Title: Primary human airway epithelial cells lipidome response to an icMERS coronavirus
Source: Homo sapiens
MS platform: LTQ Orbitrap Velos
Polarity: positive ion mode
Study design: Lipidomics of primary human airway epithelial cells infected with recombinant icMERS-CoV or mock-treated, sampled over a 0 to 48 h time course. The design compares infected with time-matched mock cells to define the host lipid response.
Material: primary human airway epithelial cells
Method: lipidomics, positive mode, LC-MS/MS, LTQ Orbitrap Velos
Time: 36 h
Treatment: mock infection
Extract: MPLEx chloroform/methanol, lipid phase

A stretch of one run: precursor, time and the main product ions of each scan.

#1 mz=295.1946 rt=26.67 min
95.1300:84 99.0431:56 109.1330:99 111.1179:137 123.0788:193 125.1522:60 137.0981:76 165.2169:110 167.0846:143 169.1506:65 179.2000:120 217.0690:489 221.1629:111 239.2158:88 249.2934:119 259.2318:136 263.2628:125 277.2442:999

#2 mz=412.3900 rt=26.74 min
301.2302:63 308.3585:92 309.2632:120 334.1743:68 335.3124:90 351.3655:64 352.3398:152 354.3627:88 356.3154:117 366.6666:123 367.3542:142 370.2461:81 371.2575:303 384.4752:68 393.4400:69 394.3848:999 395.2960:580 396.2606:76

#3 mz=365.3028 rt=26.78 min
97.0352:164 109.1380:52 123.0827:69 165.2047:62 179.1248:80 207.1509:82 225.2235:56 253.3045:48 277.2293:43 287.2485:45 305.3123:85 307.3331:120 309.2638:158 319.3579:56 329.3675:124 346.3804:64 347.3749:999 348.3166:130

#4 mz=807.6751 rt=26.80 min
550.8546:105 551.5203:578 619.5890:89 622.7794:115 624.6700:134 679.7996:86 702.7128:92 709.7664:232 720.6204:445 721.8379:81 747.5603:223 748.6190:913 749.5583:154 763.7140:83 764.6748:80 776.5444:98 789.6045:999 790.7057:130

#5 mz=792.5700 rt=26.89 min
535.5626:70 536.5438:139 605.6442:140 606.6758:164 607.6074:999 608.3534:17 650.7208:13 651.6327:19 694.5162:26 732.5317:20 733.5157:42 748.8152:22 749.6152:25 756.6687:22 757.6614:16 762.2897:17 774.5436:104 775.6166:31

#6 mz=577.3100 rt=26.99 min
163.0818:75 184.0082:256 247.2321:76 265.2346:186 295.2601:102 321.2826:116 455.3268:151 457.2903:190 459.3247:98 517.5074:132 519.2553:125 535.4892:101 536.5413:224 541.5221:77 558.5202:594 559.4681:999 560.3726:77 568.7812:123

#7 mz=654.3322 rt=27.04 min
309.2383:11 398.4158:11 580.5589:17 596.4793:24 597.5651:17 598.3339:41 622.5904:14 623.7604:38 624.6499:23 635.6346:41 636.5534:136 637.4225:999 638.2798:20

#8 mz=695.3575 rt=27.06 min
94.9108:18 105.0334:32 117.0694:43 125.9379:17 184.0733:180 185.0764:31 193.1014:34 205.0999:20 258.1269:58 276.1383:232 277.1417:119 356.1048:407 357.1072:183 557.4383:173 575.5001:43 637.8957:17 695.3481:999

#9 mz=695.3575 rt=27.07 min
183.9888:94 276.1203:441 277.2035:161 356.0908:437 357.0912:173 365.2087:154 367.2590:81 557.5048:552 571.6260:106 575.4691:157 597.5120:235 607.3060:80 635.4654:114 637.6576:110 659.3833:80 676.4918:542 677.4859:999 678.4379:230

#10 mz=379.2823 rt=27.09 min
149.0186:33 207.1638:32 221.1826:36 239.1810:68 249.1803:29 257.2056:25 267.1544:36 291.2353:29 319.2831:43 321.3834:66 323.2487:68 333.3609:62 337.3319:30 343.2993:58 351.3980:40 360.6682:49 361.3353:999 362.1724:80

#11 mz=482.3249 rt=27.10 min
341.3658:252 421.3773:21 464.4025:999 465.3645:66

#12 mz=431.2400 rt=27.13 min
117.0545:631 193.1056:123 207.1041:236 219.1053:174 221.1175:182 233.1277:129 235.1417:217 237.1204:682 247.1678:183 309.1946:281 311.2287:473 318.9568:142 320.9445:296 325.2207:116 335.2190:238 353.2076:404 375.2241:116 413.2987:999

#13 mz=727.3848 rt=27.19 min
117.0702:63 120.9663:65 146.9819:426 184.0734:158 521.4141:89 522.4244:50 543.4005:999 543.4954:315 544.4053:764 544.5002:127 606.5544:155 628.5339:90 629.5359:57 667.4052:159 667.4707:142 668.4028:134 668.4897:91 669.3365:63

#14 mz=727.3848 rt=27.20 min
471.2603:50 543.5601:80 544.5548:68 605.4796:30 606.7336:57 607.5206:30 628.6542:245 629.6552:81 666.6768:81 667.5371:999 668.5330:563 669.5150:204 671.5203:82 683.5594:33 695.6675:28 708.5475:78 709.5294:217 710.4882:26

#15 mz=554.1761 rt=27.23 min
117.1283:29 207.1021:371 221.1068:70 295.2085:72 296.2013:136 297.2239:103 298.2130:25 311.2501:38 325.3094:29 441.3114:38 492.4821:31 493.4770:35 511.2385:40 518.5015:32 519.3660:175 535.4456:133 536.4745:311 537.5126:999

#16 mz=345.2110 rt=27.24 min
149.0537:116 203.0709:43 205.1748:60 219.1666:47 225.1375:38 245.2595:43 247.2864:52 251.1895:113 267.2202:90 268.3048:34 271.2310:95 287.2961:91 289.2159:128 299.2243:71 303.2466:49 309.3083:82 327.3083:999 328.3265:113

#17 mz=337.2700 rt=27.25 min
95.0664:48 113.0814:70 151.1253:96 163.1885:51 179.0374:78 219.1889:51 233.1958:59 239.2229:60 259.2152:102 261.2398:53 263.3039:83 277.2611:57 281.2284:54 295.2150:81 301.3273:132 309.2958:55 319.2782:999 320.2963:102

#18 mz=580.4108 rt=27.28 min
301.3186:16 376.3132:20 395.3864:12 440.3802:20 478.3938:20 496.4028:999 497.0707:53 524.4355:214 525.2715:114 534.3895:18 561.6281:13 562.4572:85

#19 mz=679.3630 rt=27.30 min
100.1120:17 184.0734:999 185.0771:189 186.0780:87 193.1039:20 264.2674:14 274.9399:14 351.2270:370 352.2303:294 411.3550:13 428.9221:14 470.3207:15 505.3432:22 508.0198:18 579.2237:15 658.8424:16 669.7018:15 679.3674:172

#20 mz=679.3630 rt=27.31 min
184.0054:573 184.9572:137 351.2237:999 352.3101:282 559.0970:50 560.4189:70 580.4138:141 581.6086:84 582.5292:74 620.2800:53 621.4653:196 622.4160:208 636.5186:54 637.3123:54 648.4603:48 661.5512:82 662.5189:636 663.5381:205

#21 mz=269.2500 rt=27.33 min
127.1274:17 137.1308:18 149.0820:16 151.1415:19 157.1720:33 171.1346:44 185.2243:41 191.1423:15 199.2263:34 205.2070:16 209.1881:18 213.2403:33 223.2344:19 227.1789:20 233.2843:194 241.1220:17 251.2515:999 252.2818:28

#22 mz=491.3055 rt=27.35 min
351.2900:45 371.2387:66 379.3114:57 403.2766:68 417.3408:72 431.4592:69 433.4443:111 435.3120:198 445.4725:59 447.3394:60 449.4858:40 455.5107:160 456.3426:52 463.3627:55 472.5014:57 473.4101:999 474.3711:161 482.9406:89

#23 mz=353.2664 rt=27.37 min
91.0543:24 95.0857:93 97.1014:115 105.0338:28 109.1014:169 111.1170:109 123.1171:163 127.1118:43 135.1170:26 137.1326:91 149.0597:27 149.1328:58 151.1483:112 165.1641:42 191.1798:64 193.1946:23 335.2932:35 353.2666:999

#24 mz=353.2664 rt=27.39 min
95.0926:57 109.0700:96 111.1386:54 123.1513:127 137.0764:79 151.1189:235 165.1540:82 191.1329:86 193.1627:115 225.1703:74 233.2015:92 275.3136:66 293.3353:69 295.2919:49 309.3697:84 317.3208:233 335.2856:999 336.2916:57

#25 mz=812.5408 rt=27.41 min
184.0855:41 207.9306:718 454.3113:65 528.4303:20 605.6499:842 627.6096:463 645.7097:82 692.5200:29 714.6783:445 725.6024:999 727.0404:30 727.6659:40 752.5052:26 753.7457:70 754.6685:31 794.5540:82 795.5637:41 812.5493:269

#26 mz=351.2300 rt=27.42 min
109.0862:144 151.1750:89 165.1937:58 191.2427:79 193.2014:65 205.2035:60 207.2053:43 221.2607:54 273.2817:41 291.2804:61 293.2964:842 295.3104:85 309.3638:113 310.3030:143 315.3911:134 323.3550:51 333.3324:999 334.2771:53

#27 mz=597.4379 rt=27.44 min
339.3617:24 403.2857:16 427.3377:19 441.3634:19 456.4306:15 463.3483:16 495.4368:14 521.4714:21 537.5266:60 538.4917:14 539.4884:47 541.2654:39 555.4634:19 561.3873:33 562.3870:22 565.4981:34 579.3804:267 580.4796:999

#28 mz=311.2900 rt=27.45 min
97.0956:161 109.1184:163 111.1376:98 123.0682:123 125.1185:91 149.1458:272 151.0836:134 165.1874:124 167.1199:96 177.1700:107 191.1902:370 205.1667:165 207.1531:112 233.1259:254 235.2097:88 255.2795:69 275.2768:626 293.2895:999

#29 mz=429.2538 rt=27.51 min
207.1238:300 221.0996:196 233.1970:103 235.1403:103 309.2802:304 311.3145:177 318.9174:782 325.2617:176 327.2802:107 341.0739:998 351.2645:364 369.2960:316 370.3416:103 371.2952:174 373.2212:999 410.7153:184 411.3604:852 412.3063:151

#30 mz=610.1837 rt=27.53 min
149.0449:469 167.0556:164 221.0843:466 225.0427:74 239.0949:364 266.9990:72 268.9776:29 281.0513:239 285.0097:981 299.0619:531 326.9648:24 339.0395:23 344.9763:154 355.0699:999 359.0280:23 400.9850:205 415.0369:84 418.9953:188

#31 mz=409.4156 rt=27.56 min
109.1374:36 123.0765:52 140.1299:999 149.1000:46 151.1414:34 195.1289:278 287.2058:202 335.3599:167 336.3566:63 349.2965:80 351.2860:281 353.2556:117 363.2548:59 367.3890:30 373.3913:97 377.4397:31 391.3733:887 392.3585:224

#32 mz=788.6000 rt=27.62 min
97.1013:12 111.1171:11 117.0911:21 125.0000:13 133.0860:159 177.1124:59 184.0736:999 185.0773:48 186.0778:16 227.2017:18 265.2525:14 371.2180:35 419.2318:28 603.5356:167

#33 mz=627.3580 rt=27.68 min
281.1965:14 295.2233:15 345.2500:999 346.4097:33 353.2769:15 371.3402:18 375.2223:14 385.2977:14 457.5290:28 507.3377:20 533.3451:14 551.4017:19 569.4565:45 571.3903:15 608.8423:25 609.6136:205 610.3485:297 611.2285:15

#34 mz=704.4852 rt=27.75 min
184.0467:999 184.8441:69 422.2515:12 563.5513:12 606.7443:14 623.3741:10 630.5267:11 644.4446:14 645.6450:18 646.5695:26 668.5913:13 669.5282:16 672.4395:15 686.4599:105 687.4634:52

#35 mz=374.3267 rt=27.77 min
114.1273:46 160.1752:50 169.1437:38 242.2772:144 256.1633:41 276.2688:39 288.2658:43 297.1870:63 300.2414:41 311.3034:66 314.2418:66 317.3920:69 318.2706:75 338.3449:95 339.2576:150 345.3730:38 356.2770:999 357.3439:762

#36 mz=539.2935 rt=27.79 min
159.1292:65 282.1015:62 283.0817:59 295.1383:312 297.1327:59 325.2095:144 345.2619:102 417.3668:92 426.3405:118 479.4290:57 481.3781:111 483.3052:244 503.3095:639 504.2997:65 506.1647:294 520.6752:109 521.3837:999 522.2272:949

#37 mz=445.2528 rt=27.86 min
131.0215:132 207.0517:457 221.0807:999 223.0812:199 231.0547:87 237.0923:759 307.1972:86 309.1654:666 323.2582:99 325.1858:255 327.1760:391 341.0354:82 349.1793:180 367.2708:199 389.2417:586 426.3975:106 427.3167:810 429.0380:753

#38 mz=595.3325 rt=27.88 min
184.0766:91 251.1940:75 397.1473:73 457.4546:129 473.3022:74 477.4098:74 511.4915:102 518.5311:98 521.5117:79 535.4799:270 536.7618:136 537.5617:192 539.1714:283 551.4309:105 559.5159:81 563.3066:129 577.3958:999 578.2225:783

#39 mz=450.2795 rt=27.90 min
117.1202:26 129.0951:20 131.1168:18 194.1540:32 207.1009:999 209.1476:16 221.1965:25 237.1551:12 309.2620:16 311.2273:31 337.2340:51 344.4142:62 390.3073:12 394.2617:17 415.2753:490 431.4290:19 432.4305:159 433.3333:161

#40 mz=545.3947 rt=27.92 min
207.1955:66 423.2636:86 425.2523:165 427.4038:84 457.3827:69 483.4778:63 485.4600:157 486.3974:157 487.4051:208 489.3785:94 501.0143:86 501.7164:72 509.2003:88 510.4583:205 526.6536:129 527.4798:999 528.4388:277 536.5248:78

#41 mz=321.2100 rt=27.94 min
95.0859:11 97.1011:9 109.1015:11 111.1171:7 121.1011:7 123.1167:14 135.1170:8 137.1324:8 149.1320:6 151.1122:7 163.1485:5 217.1013:13 243.1161:15 303.2686:12 303.3041:10 321.2104:999

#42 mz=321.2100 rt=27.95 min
151.1590:64 163.1308:76 167.1258:61 177.1905:78 195.1191:129 209.1973:68 217.1413:105 223.1983:79 233.2687:59 237.1992:64 243.1290:189 247.1965:67 275.3050:126 277.2117:63 285.3407:99 302.2917:147 303.2509:999 304.2549:85

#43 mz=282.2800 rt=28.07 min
123.1554:27 125.1231:17 128.1416:27 135.1057:28 142.0256:24 149.1271:27 151.0948:21 163.1956:38 170.1434:32 198.2523:29 209.2499:14 212.2598:50 223.2792:16 247.2323:464 248.0387:27 252.2567:50 264.2748:111 265.3001:999

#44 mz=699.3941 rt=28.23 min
95.0856:35 102.1282:42 117.0700:49 120.9664:113 184.0733:124 255.1190:45 329.1575:44 343.1322:94 380.1845:30 495.2291:33 516.3680:72 578.5245:108 579.5294:96 580.7503:30 584.4220:999 600.5006:129 601.5007:52 681.5024:33

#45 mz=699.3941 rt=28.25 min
343.1644:106 417.1688:209 579.6523:134 583.6451:140 584.4812:857 587.5281:165 600.5862:649 601.6396:392 612.4425:98 623.4667:96 625.4855:147 639.5679:276 640.4579:148 641.4630:275 663.5430:196 667.4987:153 681.2939:999 682.3876:367

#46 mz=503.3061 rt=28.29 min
221.0946:45 251.1777:89 281.0644:194 295.2294:120 309.3509:147 323.3091:47 341.2584:48 377.2434:703 383.3284:46 415.2524:61 443.4688:59 445.3423:133 447.3790:87 459.2348:52 461.2921:95 467.3529:126 485.3502:999 486.3997:186

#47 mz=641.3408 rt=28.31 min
191.0623:69 193.0996:859 207.0641:58 209.1682:43 295.1719:112 297.2338:72 313.1215:666 323.2475:56 397.2502:143 399.2495:225 401.2633:999 501.2935:360 503.4183:137 519.3127:115 521.3041:468 563.3885:41 623.5966:146 624.5034:87

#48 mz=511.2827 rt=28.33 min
142.8627:999 303.0625:14 317.1912:16 337.2094:14 371.1878:21 391.3162:14 423.3806:15 433.3307:20 451.3777:38 452.3699:19 453.3574:62 455.3439:39 469.3460:15 475.3621:42 479.3555:17 483.3459:14 493.3141:314 494.4267:78

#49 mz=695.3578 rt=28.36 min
184.0373:126 413.2640:802 506.4454:125 571.5964:115 575.5694:157 580.3991:135 583.5031:83 597.5168:525 619.5360:80 635.5210:134 636.7925:87 637.5118:212 639.3914:253 649.1354:92 659.4370:228 676.8292:279 677.4771:999 678.4839:159

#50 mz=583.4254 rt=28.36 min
117.0699:139 284.2666:42 300.8355:36 318.8438:34 323.0167:35 337.0257:32 414.3022:35 441.2919:52 442.2975:78 457.4172:102 471.1948:37 496.3512:43 497.3561:356 498.3600:999 499.3633:262 526.1799:36 527.1892:94 583.4241:295

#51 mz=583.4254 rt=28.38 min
301.1107:108 340.9145:95 497.4333:446 498.3953:999 499.3980:202 523.4070:190 524.7048:113 525.5610:222 526.3960:157 527.3088:502 537.4321:71 538.4627:87 540.5005:75 541.3608:160 548.5205:90 564.6271:323 565.4598:894 566.4401:363

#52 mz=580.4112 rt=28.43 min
440.3260:12 478.4344:21 496.4329:999 497.6020:23 524.4175:101 525.2451:59 561.4558:10 562.4520:129 563.4698:23

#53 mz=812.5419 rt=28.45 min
184.0615:64 207.9380:789 413.4790:16 454.3398:71 528.3503:27 530.3767:48 548.4693:16 605.6198:988 627.6036:494 645.6011:52 714.7305:482 725.5800:999 726.4508:25 752.8778:21 753.7476:62 754.6309:30 794.6246:98 795.6691:49

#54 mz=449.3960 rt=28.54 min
239.1812:91 255.2140:66 295.3682:72 323.2884:49 361.3490:77 371.3447:108 375.2630:41 389.3489:120 391.4216:71 393.1047:350 403.4295:54 405.3961:69 413.3478:176 414.3755:67 421.3919:50 431.3717:999 432.2824:159 433.1217:79

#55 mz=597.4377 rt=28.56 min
91.0545:99 105.0337:78 117.0694:105 120.0807:194 123.0405:85 164.9198:160 177.1537:58 182.1682:60 219.1740:116 227.8038:66 231.0709:56 256.8033:57 307.1880:120 308.1944:72 414.3460:62 429.2461:92 519.8396:78 597.4318:999

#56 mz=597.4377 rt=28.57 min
219.2024:95 227.9822:86 309.2654:58 341.3075:59 459.3130:60 467.3873:76 475.3244:60 537.3348:178 539.4454:220 541.3636:159 561.3875:66 562.6379:63 565.4435:92 579.4152:999 580.4279:730 581.3884:100 588.2344:62 589.3130:58

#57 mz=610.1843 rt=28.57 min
142.0392:16 149.0450:153 167.0556:53 221.0845:208 225.0432:30 239.0952:171 279.0997:22 280.1029:16 281.0513:108 285.0099:270 299.0622:219 344.9768:45 355.0704:999 373.0803:16 400.9850:85 415.0369:106 418.9963:77 489.0565:21

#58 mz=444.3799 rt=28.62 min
257.2013:55 323.2818:128 324.2934:150 325.3539:187 340.4044:50 366.3992:45 372.3679:66 381.3481:75 384.3695:485 385.2356:54 386.3891:92 388.3404:64 398.2961:55 399.2729:45 408.3207:65 409.3045:82 426.3580:999 427.3506:426

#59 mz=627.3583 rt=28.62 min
100.9162:211 117.0703:514 128.9818:202 195.8764:218 195.8864:234 246.1642:223 249.1433:292 345.2036:999 441.4763:227 506.9190:263 582.4587:248

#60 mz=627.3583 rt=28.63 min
323.2479:44 345.2026:622 371.3069:36 372.1650:36 432.2232:42 457.4941:73 507.2221:93 515.5206:49 540.4464:44 567.5964:50 568.7064:36 569.5019:60 582.4871:120 591.3860:62 593.3971:40 595.5795:50 609.3527:614 610.3372:999

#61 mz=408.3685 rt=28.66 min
165.2072:55 220.1203:71 221.1426:348 222.1843:97 249.1434:180 250.1883:347 266.1484:235 294.1672:75 348.3600:107 349.2478:83 350.4265:56 362.3151:407 363.3082:48 373.2517:46 389.3513:77 390.3769:701 391.3455:999 406.3600:152

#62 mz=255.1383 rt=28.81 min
137.1492:45 139.1561:26 143.1866:35 149.1106:30 154.8924:38 161.0973:56 169.1824:36 181.1653:27 183.2094:28 184.1484:28 185.1588:35 195.1311:189 199.2336:31 213.0604:39 219.2485:232 220.2119:51 237.1880:999 238.2574:166

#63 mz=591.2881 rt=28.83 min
321.3322:35 383.3006:47 395.3623:30 396.2191:999 397.2140:760 398.0052:32 441.3464:36 453.2793:28 469.3156:27 471.2976:103 529.6049:34 531.4199:61 533.4314:30 545.5149:31 555.4979:29 572.5571:37 573.4482:269 574.4735:69

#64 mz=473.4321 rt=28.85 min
205.0957:77 207.1622:137 237.2040:70 267.2261:55 279.2865:82 335.2110:85 351.3092:77 353.2672:140 369.2908:68 399.3925:62 413.4260:104 415.4268:104 417.2893:436 427.4455:65 437.4112:85 441.3482:57 455.3425:999 456.3260:226

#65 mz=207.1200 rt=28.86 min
91.0593:250 115.0892:11 129.0589:999 147.0817:17 161.0993:20 165.1635:30 179.0532:48 189.2114:114

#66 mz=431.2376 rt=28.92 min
105.1198:66 117.0770:213 207.1463:242 223.1125:79 233.1383:102 237.1946:82 293.1609:300 309.2210:208 311.2770:999 312.3446:211 318.9774:102 320.9569:237 335.2202:143 343.1154:156 353.2368:333 371.2760:77 412.4658:115 413.3305:868

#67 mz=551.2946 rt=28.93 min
117.0342:88 184.0812:177 207.0909:160 239.1748:84 255.1823:102 297.2382:85 301.1958:101 355.1945:81 356.2031:80 357.1966:781 413.2523:158 431.2508:155 491.4658:85 495.3188:74 515.3252:138 532.4497:546 533.4255:999 534.3655:87

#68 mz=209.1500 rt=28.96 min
95.0851:97 107.0632:45 109.1500:37 111.1482:40 121.1217:25 125.1658:37 131.0783:52 133.0369:25 147.0933:43 149.0535:137 153.0768:48 163.1139:143 166.1838:47 167.1223:50 173.1417:603 181.2084:30 191.1327:999 192.1268:83

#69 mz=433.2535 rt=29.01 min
117.0247:451 128.9952:57 131.0530:99 167.0365:61 207.0625:452 219.0885:211 221.0852:69 233.0798:129 235.0873:115 259.1114:106 311.1516:177 313.1811:64 320.8962:96 323.0147:85 337.1801:257 355.2031:999 377.2113:46 415.2958:478

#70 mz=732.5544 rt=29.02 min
184.0641:999 185.0642:24 547.5890:38 573.3621:15 591.5814:34 602.7058:32 603.4674:32 619.5006:44 620.5400:51 634.5382:25 647.4193:24 672.6698:18 673.5719:27 674.6001:17 697.6096:24 713.8821:51 714.5958:156 715.5889:110

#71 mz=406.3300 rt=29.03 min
105.0612:62 146.0716:24 164.0693:999 248.1274:124 266.1635:176 268.2374:47 286.2555:231 304.2524:10 346.2716:15 347.3010:10 370.3146:16 387.3464:43 388.3325:248 389.3406:58

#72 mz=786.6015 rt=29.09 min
184.0960:999 504.4025:54 522.5001:19 601.5962:146 645.5653:11 701.5854:28 727.5520:25 728.6537:19 742.7024:10 750.7550:18 768.5846:71 769.3086:153 770.1913:15

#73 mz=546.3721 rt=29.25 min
348.2262:327 426.3287:38 427.3327:63 441.3787:33 442.2194:999 443.2919:84 459.3442:55 483.2380:34 486.3372:64 487.3358:239 488.3882:47 500.3673:37 510.5153:49 511.4822:58 514.2614:33 527.6151:138 528.4354:408 529.3770:492

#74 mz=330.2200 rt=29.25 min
209.0962:12 210.0997:22 294.3168:6 312.1023:10 312.3266:65 330.2220:999
